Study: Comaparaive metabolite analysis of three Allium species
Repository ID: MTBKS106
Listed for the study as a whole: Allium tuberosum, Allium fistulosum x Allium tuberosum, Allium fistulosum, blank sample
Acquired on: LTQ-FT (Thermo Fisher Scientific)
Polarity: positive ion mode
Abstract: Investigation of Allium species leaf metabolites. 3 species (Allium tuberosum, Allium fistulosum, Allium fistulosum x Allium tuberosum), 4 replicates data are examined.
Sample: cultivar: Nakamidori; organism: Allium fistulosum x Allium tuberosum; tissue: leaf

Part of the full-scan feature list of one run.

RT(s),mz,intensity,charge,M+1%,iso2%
2345,818.915,1.9e4,-,-,-
2348,464.134,2.2e4,-,-,-
2350,317.090,7.7e4,-,-,-
2350,810.902,7.6e4,-,-,-
2350,615.395,2.4e4,-,-,-
2350,378.029,2.0e4,-,-,-
2350,1101.667,1.8e4,-,-,-
2351,609.240,2.0e4,-,-,-
2351,227.128,1.9e4,-,-,-
2353,253.086,3.5e4,-,-,-
2355,224.012,6.7e4,-,-,-
2355,810.879,3.6e4,-,-,-
2357,1057.093,2.3e4,-,-,-
2358,464.130,5.2e4,-,-,-
2358,266.233,3.0e4,-,-,-
2360,287.633,2.6e4,-,-,-
2360,1133.742,2.3e4,-,-,-
2360,520.356,1.9e4,-,-,-
2362,555.175,2.1e4,-,-,-
2363,597.304,3.1e4,-,-,-
2367,315.089,4.2e4,-,-,-
2367,378.028,2.1e4,-,-,-
2367,630.192,1.7e4,-,-,-
2369,330.337,2.7e4,-,-,-
2374,617.421,2.3e4,-,-,-
2374,142.097,2.0e4,-,-,-
2376,391.109,5.1e4,-,-,-
2376,227.983,1.5e4,-,-,-
2378,236.184,7.0e4,-,-,-
2378,315.089,4.3e4,-,-,-
2378,249.206,3.7e4,-,-,-
2378,489.037,2.7e4,-,-,-
2378,609.240,2.0e4,-,-,-
2378,540.939,2.0e4,-,-,-
2378,318.089,2.0e4,-,-,-
2380,224.012,6.3e4,-,-,-
2380,297.082,3.2e4,-,-,-
2380,463.121,1.6e4,-,-,-
2382,599.410,8.7e4,-,-,-
2382,810.882,3.5e4,-,-,-
